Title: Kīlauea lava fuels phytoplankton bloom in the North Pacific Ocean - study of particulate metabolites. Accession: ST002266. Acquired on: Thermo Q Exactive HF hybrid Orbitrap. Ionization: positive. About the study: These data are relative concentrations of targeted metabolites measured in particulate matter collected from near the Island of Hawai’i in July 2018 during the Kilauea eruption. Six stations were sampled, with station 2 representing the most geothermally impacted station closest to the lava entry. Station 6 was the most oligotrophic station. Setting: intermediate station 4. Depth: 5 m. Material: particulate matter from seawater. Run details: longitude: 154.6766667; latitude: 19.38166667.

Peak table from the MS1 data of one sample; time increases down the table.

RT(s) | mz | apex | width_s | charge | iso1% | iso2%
61 | 259.105 | 1.2e5 | 2 | - | - | -
61 | 161.032 | 1.2e5 | 2 | - | - | -
61 | 261.110 | 8.3e4 | 1 | - | - | -
61 | 338.023 | 8.1e4 | 2 | - | - | -
61 | 340.053 | 6.7e4 | 1 | - | - | -
61 | 122.037 | 5.3e4 | 4 | - | - | -
61 | 228.105 | 5.2e4 | 3 | - | - | -
61 | 148.522 | 4.6e4 | 3 | - | - | -
61 | 100.113 | 4.7e5 | 3 | - | - | -
61 | 175.079 | 3.9e5 | 2 | - | - | -
61 | 183.598 | 2.3e5 | 3 | - | - | -
61 | 196.028 | 5.9e4 | 5 | - | - | -
61 | 152.071 | 5.2e4 | 2 | - | - | -
61 | 106.065 | 5.2e4 | 1 | - | - | -
62 | 160.108 | 6.8e5 | 2 | - | - | -
62 | 273.089 | 4.7e5 | 2 | - | - | -
62 | 110.522 | 1.7e5 | 2 | - | - | -
62 | 215.139 | 8.0e4 | 6 | - | - | -
62 | 366.189 | 7.7e4 | 3 | - | - | -
62 | 295.096 | 5.7e4 | 2 | - | - | -
62 | 185.154 | 5.7e4 | 52 | - | - | -
62 | 113.108 | 4.8e4 | 17 | - | - | -
62 | 193.065 | 4.1e4 | 4 | - | - | -
62 | 291.070 | 4.2e5 | 2 | - | - | -
62 | 269.088 | 3.9e5 | 2 | - | - | -
62 | 174.953 | 3.3e5 | 186 | - | - | -
62 | 227.103 | 1.5e5 | 2 | - | - | -
62 | 269.101 | 1.1e5 | 2 | - | - | -
62 | 290.086 | 6.6e4 | 1 | - | - | -
62 | 187.144 | 6.3e4 | 4 | - | - | -
62 | 144.004 | 5.3e4 | 4 | - | - | -
62 | 191.074 | 3.9e4 | 1 | - | - | -
62 | 165.091 | 1.7e5 | 3 | - | - | -
62 | 129.979 | 1.2e5 | 184 | - | - | -
62 | 141.034 | 1.1e5 | 2 | - | - | -
62 | 99.014 | 7.4e4 | 13 | - | - | -
62 | 193.974 | 7.1e4 | 16 | - | - | -
62 | 151.075 | 4.8e4 | 4 | - | - | -
62 | 154.980 | 4.6e4 | 3 | - | - | -
63 | 158.118 | 1.9e5 | 3 | - | - | -
63 | 222.116 | 1.8e5 | 3 | - | - | -
63 | 209.154 | 4.3e4 | 5 | - | - | -
63 | 111.092 | 1.6e5 | 3 | - | - | -
63 | 206.121 | 7.1e4 | 2 | - | - | -
63 | 194.010 | 3.9e4 | 2 | - | - | -
63 | 153.041 | 4.5e5 | 2 | - | - | -
63 | 301.139 | 4.0e5 | 3 | - | - | -
63 | 233.079 | 1.1e5 | 2 | - | - | -
63 | 171.063 | 8.0e4 | 5 | - | - | -
63 | 196.017 | 5.1e4 | 11 | - | - | -
64 | 240.180 | 4.8e5 | 2 | 1 | 12 | -
64 | 187.094 | 2.7e5 | 2 | - | - | -
64 | 212.149 | 1.5e5 | 2 | - | - | -
64 | 170.961 | 5.9e4 | 88 | - | - | -
64 | 133.086 | 5.7e4 | 1 | - | - | -
64 | 144.066 | 4.3e4 | 9 | - | - | -
64 | 146.154 | 3.3e5 | 2 | - | - | -
64 | 247.992 | 1.1e5 | 2 | - | - | -
64 | 238.067 | 5.9e4 | 2 | - | - | -
64 | 391.284 | 4.8e4 | 3 | - | - | -
64 | 129.053 | 4.3e4 | 7 | - | - | -
64 | 113.024 | 4.3e4 | 3 | - | - | -
64 | 286.950 | 4.1e4 | 5 | - | - | -
64 | 159.028 | 5.7e5 | 2 | - | - | -
64 | 190.034 | 2.8e5 | 2 | - | - | -
64 | 182.104 | 2.2e5 | 2 | - | - | -
64 | 138.043 | 1.4e5 | 2 | - | - | -
64 | 209.102 | 1.1e5 | 3 | - | - | -
64 | 293.031 | 9.6e4 | 2 | - | - | -
64 | 234.116 | 9.0e4 | 3 | - | - | -
64 | 309.983 | 7.9e4 | 2 | - | - | -
64 | 277.053 | 7.4e4 | 1 | - | - | -
64 | 177.013 | 7.2e4 | 4 | - | - | -
64 | 180.574 | 6.9e4 | 5 | - | - | -
64 | 308.051 | 6.6e4 | 2 | - | - | -
64 | 212.016 | 6.4e4 | 2 | - | - | -
64 | 176.952 | 6.1e4 | 22 | - | - | -
64 | 159.963 | 5.6e4 | 4 | - | - | -
64 | 160.023 | 5.4e4 | 3 | - | - | -
64 | 239.089 | 5.2e4 | 6 | - | - | -
64 | 173.959 | 4.4e4 | 6 | - | - | -
64 | 209.078 | 4.0e4 | 2 | - | - | -
64 | 231.084 | 7.5e5 | 3 | 1 | 8 | -
64 | 184.047 | 4.4e5 | 2 | - | - | -
64 | 218.975 | 3.9e5 | 125 | - | - | -
64 | 122.060 | 2.0e5 | 10 | - | - | -
64 | 196.045 | 1.7e5 | 4 | - | - | -
64 | 127.050 | 1.6e5 | 2 | - | - | -
64 | 219.134 | 1.5e5 | 5 | - | - | -
64 | 212.023 | 1.4e5 | 4 | - | - | -
64 | 199.181 | 1.1e5 | 3 | - | - | -
64 | 214.056 | 7.2e4 | 3 | - | - | -
64 | 198.995 | 6.9e4 | 3 | - | - | -
64 | 152.128 | 6.8e4 | 2 | - | - | -
64 | 254.160 | 4.9e4 | 2 | - | - | -
64 | 140.034 | 4.4e4 | 2 | - | - | -
65 | 277.126 | 3.6e5 | 3 | - | - | -
65 | 257.186 | 1.2e5 | 2 | - | - | -
65 | 237.072 | 7.3e4 | 3 | - | - | -
65 | 183.988 | 6.1e4 | 8 | - | - | -
65 | 220.934 | 6.0e4 | 19 | - | - | -
65 | 272.170 | 5.3e4 | 2 | - | - | -
65 | 170.096 | 4.7e4 | 4 | - | - | -
65 | 170.994 | 3.5e4 | 3 | - | - | -
65 | 181.127 | 4.5e5 | 2 | - | - | -
65 | 166.072 | 1.2e5 | 3 | - | - | -
65 | 126.005 | 4.3e4 | 3 | - | - | -
65 | 239.917 | 4.0e4 | 6 | - | - | -
65 | 143.070 | 6.9e4 | 8 | - | - | -
65 | 239.967 | 3.9e4 | 3 | - | - | -
65 | 354.033 | 3.7e4 | 2 | - | - | -
65 | 104.107 | 3.6e4 | 3 | - | - | -
66 | 284.099 | 7.4e5 | 2 | 1 | 12 | -
66 | 186.039 | 6.6e5 | 2 | - | - | -
66 | 343.150 | 4.5e5 | 2 | 1 | 17 | -
66 | 306.081 | 1.8e5 | 2 | - | - | -
66 | 110.522 | 1.7e5 | 4 | - | - | -
66 | 263.150 | 1.3e5 | 3 | - | - | -
66 | 217.155 | 9.6e4 | 4 | - | - | -
66 | 165.054 | 8.1e4 | 2 | - | - | -
66 | 208.021 | 5.3e4 | 2 | - | - | -
66 | 243.084 | 5.1e4 | 2 | - | - | -
66 | 112.051 | 5.0e4 | 3 | - | - | -
66 | 180.044 | 4.0e4 | 4 | - | - | -
66 | 204.957 | 3.8e4 | 8 | - | - | -
66 | 101.028 | 3.7e4 | 2 | - | - | -
66 | 294.181 | 1.1e5 | 3 | - | - | -
66 | 123.055 | 4.6e4 | 9 | - | - | -
67 | 189.123 | 1.8e5 | 5 | - | - | -
67 | 246.145 | 8.5e4 | 5 | - | - | -
67 | 105.070 | 6.8e4 | 21 | - | - | -
67 | 252.045 | 4.6e4 | 45 | - | - | -
67 | 153.993 | 3.7e4 | 3 | - | - | -
67 | 127.125 | 3.2e5 | 2 | - | - | -
67 | 173.130 | 2.9e5 | 3 | - | - | -
67 | 241.105 | 2.9e5 | 10 | - | - | -
67 | 109.092 | 7.8e4 | 2 | - | - | -
67 | 180.575 | 6.8e4 | 7 | - | - | -
67 | 276.108 | 5.7e4 | 3 | - | - | -
67 | 159.962 | 5.0e4 | 83 | - | - | -
67 | 176.992 | 3.8e4 | 4 | - | - | -
67 | 183.063 | 3.7e4 | 2 | - | - | -
67 | 218.175 | 6.5e4 | 1 | - | - | -
67 | 123.049 | 5.3e4 | 4 | - | - | -
67 | 326.091 | 5.0e4 | 5 | - | - | -
67 | 310.113 | 4.6e4 | 5 | - | - | -
67 | 152.947 | 3.6e4 | 25 | - | - | -
68 | 103.055 | 4.1e5 | 3 | - | - | -
68 | 110.522 | 1.4e5 | 1 | - | - | -
68 | 206.139 | 8.7e4 | 2 | - | - | -
68 | 180.052 | 6.5e4 | 2 | - | - | -
68 | 215.897 | 3.9e4 | 5 | - | - | -
68 | 149.060 | 9.5e4 | 4 | - | - | -
68 | 107.050 | 6.9e4 | 7 | - | - | -
68 | 222.625 | 6.4e4 | 29 | - | - | -
68 | 153.074 | 5.8e4 | 18 | - | - | -
68 | 131.049 | 5.7e4 | 2 | - | - | -
68 | 159.936 | 4.3e4 | 4 | - | - | -
68 | 135.117 | 3.7e4 | 3 | - | - | -
68 | 167.069 | 3.7e4 | 4 | - | - | -
68 | 117.955 | 3.7e4 | 4 | - | - | -
68 | 163.019 | 3.5e4 | 2 | - | - | -
68 | 93.070 | 6.7e4 | 26 | - | - | -
68 | 160.022 | 6.2e4 | 3 | - | - | -
69 | 91.055 | 2.1e5 | 18 | - | - | -
69 | 254.161 | 8.9e4 | 2 | - | - | -
69 | 239.068 | 7.0e4 | 8 | - | - | -
69 | 262.913 | 5.9e4 | 35 | - | - | -
69 | 288.108 | 5.2e4 | 2 | - | - | -
69 | 220.118 | 5.2e4 | 2 | - | - | -
69 | 106.065 | 4.4e4 | 49 | - | - | -
69 | 348.177 | 4.1e4 | 3 | - | - | -
69 | 260.161 | 2.4e5 | 6 | - | - | -
69 | 121.065 | 8.7e4 | 10 | - | - | -
69 | 230.059 | 8.2e4 | 2 | - | - | -
69 | 135.080 | 6.4e4 | 23 | - | - | -
69 | 181.026 | 5.2e4 | 1 | - | - | -
69 | 200.008 | 3.7e4 | 3 | - | - | -
69 | 297.897 | 3.5e4 | 5 | - | - | -
69 | 112.076 | 3.4e4 | 7 | - | - | -
69 | 183.102 | 6.5e5 | 12 | 1 | 11 | -
69 | 165.091 | 5.1e5 | 15 | - | - | -
69 | 246.170 | 3.5e5 | 11 | - | - | -
69 | 203.139 | 2.1e5 | 5 | - | - | -
69 | 147.080 | 2.1e5 | 13 | - | - | -
69 | 137.096 | 1.9e5 | 16 | - | - | -
69 | 227.102 | 9.7e4 | 4 | - | - | -
69 | 117.070 | 7.8e4 | 9 | - | - | -
69 | 286.142 | 6.5e4 | 2 | - | - | -
69 | 129.070 | 5.3e4 | 12 | - | - | -
70 | 189.959 | 1.8e5 | 149 | - | - | -
70 | 123.081 | 1.7e5 | 17 | - | - | -
70 | 127.075 | 1.7e5 | 70 | - | - | -
70 | 307.126 | 1.5e5 | 3 | - | - | -
70 | 162.077 | 9.9e4 | 3 | - | - | -
70 | 242.150 | 4.2e4 | 3 | - | - | -
70 | 101.071 | 4.0e4 | 10 | - | - | -
70 | 130.050 | 3.5e4 | 4 | - | - | -
70 | 99.014 | 6.8e4 | 3 | - | - | -
70 | 200.991 | 5.2e4 | 11 | - | - | -
70 | 247.129 | 4.9e4 | 4 | - | - | -
70 | 160.022 | 4.9e4 | 2 | - | - | -
70 | 120.089 | 3.5e4 | 4 | - | - | -
70 | 252.109 | 3.6e5 | 3 | 1 | 10 | -
70 | 233.149 | 1.0e5 | 5 | - | - | -
70 | 151.937 | 9.0e4 | 74 | - | - | -
70 | 161.060 | 8.0e4 | 8 | - | - | -
70 | 213.969 | 6.2e4 | 26 | - | - | -
70 | 118.991 | 4.9e4 | 9 | - | - | -
70 | 200.164 | 4.3e4 | 2 | - | - | -
70 | 126.956 | 4.0e4 | 9 | - | - | -
70 | 161.096 | 3.8e4 | 3 | - | - | -
71 | 94.547 | 3.1e5 | 17 | - | - | -
71 | 200.128 | 1.1e5 | 10 | - | - | -
71 | 234.947 | 7.3e4 | 72 | - | - | -
71 | 183.988 | 6.2e4 | 8 | - | - | -
71 | 136.022 | 3.9e4 | 9 | - | - | -
71 | 113.017 | 3.7e4 | 6 | - | - | -
71 | 122.037 | 3.6e4 | 4 | - | - | -
71 | 119.086 | 3.3e5 | 16 | - | - | -
71 | 110.522 | 1.3e5 | 2 | - | - | -
71 | 170.958 | 6.0e4 | 152 | - | - | -
71 | 177.946 | 3.9e4 | 7 | - | - | -
71 | 167.069 | 3.8e4 | 6 | - | - | -
71 | 249.946 | 3.8e4 | 4 | - | - | -
71 | 124.041 | 7.8e5 | 40 | - | - | -
71 | 313.176 | 2.9e5 | 3 | 1 | 16 | -
71 | 187.094 | 9.3e4 | 3 | - | - | -
71 | 247.173 | 4.7e4 | 11 | - | - | -
71 | 153.993 | 3.5e4 | 2 | - | - | -
72 | 149.940 | 2.6e5 | 94 | - | - | -
72 | 236.985 | 1.1e5 | 128 | - | - | -
72 | 243.134 | 5.4e4 | 11 | - | - | -
72 | 119.061 | 1.4e5 | 3 | - | - | -
72 | 130.086 | 4.8e4 | 35 | - | - | -
72 | 152.128 | 7.2e4 | 3 | - | - | -
72 | 195.102 | 4.2e4 | 8 | - | - | -
72 | 129.053 | 3.5e4 | 10 | - | - | -
73 | 180.159 | 1.7e5 | 2 | - | - | -
73 | 139.075 | 1.6e5 | 72 | - | - | -
73 | 117.091 | 1.3e5 | 3 | - | - | -
73 | 182.067 | 1.0e5 | 3 | - | - | -
73 | 99.014 | 9.8e4 | 5 | - | - | -
73 | 116.972 | 9.2e4 | 117 | - | - | -
73 | 156.102 | 8.0e4 | 3 | - | - | -
73 | 166.943 | 7.1e4 | 65 | - | - | -
73 | 181.097 | 4.1e4 | 2 | - | - | -
73 | 146.154 | 3.9e4 | 1 | - | - | -
73 | 169.564 | 3.4e4 | 5 | - | - | -
73 | 322.187 | 1.1e5 | 3 | - | - | -
73 | 145.000 | 7.1e4 | 160 | - | - | -
73 | 180.575 | 6.6e4 | 7 | - | - | -
73 | 294.145 | 5.7e4 | 3 | - | - | -
73 | 238.067 | 4.1e4 | 12 | - | - | -
73 | 170.994 | 3.5e4 | 7 | - | - | -
73 | 181.085 | 3.5e4 | 4 | - | - | -
73 | 131.930 | 1.4e5 | 84 | - | - | -
73 | 195.959 | 1.2e5 | 58 | - | - | -
73 | 232.120 | 4.2e4 | 9 | - | - | -
73 | 223.063 | 3.7e4 | 12 | - | - | -
74 | 148.977 | 6.9e5 | 153 | - | - | -
74 | 141.959 | 4.4e5 | 151 | - | - | -
74 | 275.075 | 7.2e4 | 3 | - | - | -
74 | 248.051 | 6.7e4 | 147 | - | - | -
74 | 125.961 | 5.9e4 | 21 | - | - | -
74 | 150.027 | 4.9e4 | 8 | - | - | -
74 | 176.927 | 4.8e4 | 9 | - | - | -
74 | 135.945 | 4.2e4 | 11 | - | - | -
74 | 128.107 | 3.9e4 | 4 | - | - | -
74 | 156.014 | 3.5e4 | 11 | - | - | -
74 | 110.522 | 1.0e5 | 2 | - | - | -
74 | 235.100 | 7.1e4 | 3 | - | - | -
74 | 297.192 | 6.0e4 | 4 | - | - | -
74 | 200.991 | 4.7e4 | 5 | - | - | -
75 | 171.063 | 4.4e4 | 5 | - | - | -
75 | 176.992 | 4.3e4 | 7 | - | - | -
75 | 214.064 | 4.0e4 | 6 | - | - | -
75 | 167.069 | 3.7e4 | 11 | - | - | -
75 | 101.028 | 3.5e4 | 2 | - | - | -
75 | 313.223 | 6.4e4 | 3 | - | - | -
75 | 135.965 | 4.6e4 | 115 | - | - | -
75 | 239.103 | 3.9e4 | 2 | - | - | -
76 | 149.045 | 7.5e4 | 3 | - | - | -
76 | 140.071 | 7.3e4 | 5 | - | - | -
76 | 159.969 | 4.4e5 | 154 | - | - | -
76 | 296.606 | 3.6e5 | 3 | 2 | 22 | -
76 | 301.115 | 3.3e5 | 4 | - | - | -
76 | 133.968 | 1.2e5 | 177 | - | - | -
76 | 216.096 | 1.1e5 | 25 | - | - | -
76 | 359.229 | 6.1e4 | 4 | - | - | -
76 | 117.955 | 3.8e4 | 8 | - | - | -
76 | 261.144 | 4.2e5 | 6 | 1 | 16 | -
76 | 114.972 | 2.6e5 | 148 | - | - | -
76 | 90.948 | 1.1e5 | 59 | - | - | -
76 | 141.984 | 1.0e5 | 32 | - | - | -
76 | 99.014 | 7.8e4 | 2 | - | - | -
76 | 162.091 | 5.2e4 | 10 | - | - | -
76 | 107.951 | 5.1e4 | 46 | - | - | -
76 | 201.147 | 4.5e4 | 2 | - | - | -
76 | 172.996 | 4.3e4 | 20 | - | - | -
76 | 118.968 | 4.1e4 | 93 | - | - | -
76 | 320.165 | 3.7e4 | 3 | - | - | -
76 | 181.122 | 3.7e4 | 14 | - | - | -
76 | 155.975 | 3.6e4 | 7 | - | - | -
77 | 283.126 | 4.2e4 | 3 | - | - | -
77 | 168.010 | 3.9e4 | 2 | - | - | -
77 | 169.067 | 3.5e4 | 4 | - | - | -
77 | 183.102 | 4.3e5 | 6 | - | - | -
77 | 123.055 | 3.5e4 | 11 | - | - | -
77 | 110.522 | 1.4e5 | 3 | - | - | -
77 | 388.219 | 8.8e4 | 5 | - | - | -
77 | 96.961 | 6.3e4 | 152 | - | - | -
77 | 135.044 | 5.2e4 | 14 | - | - | -
77 | 239.966 | 4.0e4 | 3 | - | - | -
77 | 144.102 | 3.9e4 | 4 | - | - | -
78 | 107.086 | 7.9e4 | 44 | - | - | -
78 | 99.014 | 7.6e4 | 2 | - | - | -
78 | 217.954 | 5.0e4 | 88 | - | - | -
78 | 362.192 | 5.0e4 | 5 | - | - | -
78 | 184.961 | 3.8e4 | 16 | - | - | -
78 | 122.037 | 3.6e4 | 8 | - | - | -
78 | 143.107 | 2.7e5 | 3 | - | - | -
78 | 155.107 | 1.0e5 | 35 | - | - | -
78 | 280.993 | 3.7e4 | 5 | - | - | -
79 | 256.175 | 8.8e5 | 2 | 1 | 11 | -
79 | 284.207 | 7.3e5 | 3 | 1 | 12 | -
79 | 277.105 | 8.3e4 | 2 | - | - | -
79 | 180.088 | 6.1e4 | 2 | - | - | -
79 | 200.991 | 5.9e4 | 2 | - | - | -
79 | 183.988 | 5.6e4 | 3 | - | - | -
79 | 199.094 | 4.8e4 | 2 | - | - | -
79 | 133.086 | 3.9e4 | 1 | - | - | -
79 | 135.970 | 3.5e4 | 5 | - | - | -
79 | 170.994 | 3.4e4 | 3 | - | - | -
79 | 253.118 | 5.3e4 | 2 | - | - | -
79 | 129.052 | 3.7e4 | 46 | - | - | -
79 | 201.110 | 3.0e5 | 3 | - | - | -
79 | 232.154 | 2.1e5 | 5 | - | - | -
79 | 253.148 | 1.7e5 | 3 | - | - | -
79 | 158.081 | 4.8e4 | 4 | - | - | -
80 | 160.023 | 5.3e4 | 4 | - | - | -
80 | 229.072 | 4.0e4 | 12 | - | - | -
80 | 152.057 | 8.3e5 | 3 | 1 | 5 | -
80 | 194.129 | 3.2e5 | 2 | 1 | 9 | -
80 | 94.547 | 2.2e5 | 5 | - | - | -
80 | 178.123 | 2.2e5 | 6 | - | - | -
80 | 268.104 | 2.0e5 | 3 | - | - | -
80 | 253.128 | 1.5e5 | 3 | - | - | -
80 | 99.014 | 8.0e4 | 8 | - | - | -
80 | 231.120 | 6.5e4 | 3 | - | - | -
80 | 180.575 | 5.1e4 | 5 | - | - | -
80 | 290.086 | 4.9e4 | 2 | - | - | -
80 | 275.110 | 4.1e5 | 3 | 1 | 10 | -
80 | 223.108 | 6.3e4 | 2 | - | - | -
80 | 168.010 | 3.6e4 | 2 | - | - | -
80 | 270.155 | 1.1e5 | 3 | - | - | -
80 | 321.152 | 1.1e5 | 5 | - | - | -
80 | 216.095 | 1.0e5 | 8 | - | - | -
80 | 316.197 | 9.6e4 | 5 | - | - | -
80 | 298.186 | 8.3e4 | 3 | - | - | -
80 | 310.140 | 6.4e4 | 3 | - | - | -
81 | 233.872 | 4.5e4 | 4 | - | - | -
81 | 292.152 | 7.7e4 | 2 | - | - | -
81 | 191.956 | 6.1e4 | 109 | - | - | -
81 | 200.991 | 4.8e4 | 2 | - | - | -
81 | 116.017 | 6.1e4 | 2 | - | - | -
81 | 163.075 | 5.2e4 | 52 | - | - | -
81 | 234.067 | 5.1e4 | 3 | - | - | -
81 | 201.147 | 3.9e4 | 2 | - | - | -
81 | 270.134 | 3.5e4 | 7 | - | - | -
82 | 174.957 | 1.1e5 | 126 | - | - | -
82 | 150.085 | 1.0e5 | 4 | - | - | -
82 | 186.981 | 8.2e4 | 119 | - | - | -
82 | 320.116 | 7.2e4 | 3 | - | - | -
82 | 183.988 | 7.1e4 | 3 | - | - | -
82 | 111.522 | 6.0e4 | 25 | - | - | -
82 | 239.089 | 3.7e4 | 5 | - | - | -
82 | 178.086 | 8.3e5 | 2 | 1 | 9 | -
82 | 94.546 | 2.4e5 | 12 | - | - | -
82 | 127.050 | 1.4e5 | 2 | - | - | -
82 | 265.079 | 4.6e4 | 2 | - | - | -
82 | 180.574 | 5.1e4 | 9 | - | - | -
82 | 210.061 | 5.0e4 | 1 | - | - | -
83 | 208.133 | 1.1e5 | 3 | - | - | -
83 | 211.062 | 4.6e4 | 115 | - | - | -
83 | 129.055 | 4.4e4 | 11 | - | - | -
83 | 214.900 | 3.8e4 | 3 | - | - | -
83 | 213.283 | 3.6e4 | 3 | - | - | -
83 | 114.498 | 3.5e4 | 8 | - | - | -
83 | 200.991 | 4.9e4 | 3 | - | - | -
83 | 181.086 | 4.7e4 | 8 | - | - | -
83 | 125.071 | 4.2e4 | 14 | - | - | -
83 | 199.096 | 4.0e4 | 11 | - | - | -
83 | 103.032 | 3.7e4 | 17 | - | - | -
83 | 289.089 | 4.1e4 | 5 | - | - | -
84 | 114.964 | 6.4e4 | 145 | - | - | -
84 | 179.064 | 3.9e4 | 6 | - | - | -
84 | 144.102 | 4.5e4 | 5 | - | - | -
84 | 160.023 | 5.4e4 | 3 | - | - | -
84 | 149.956 | 5.2e4 | 13 | - | - | -
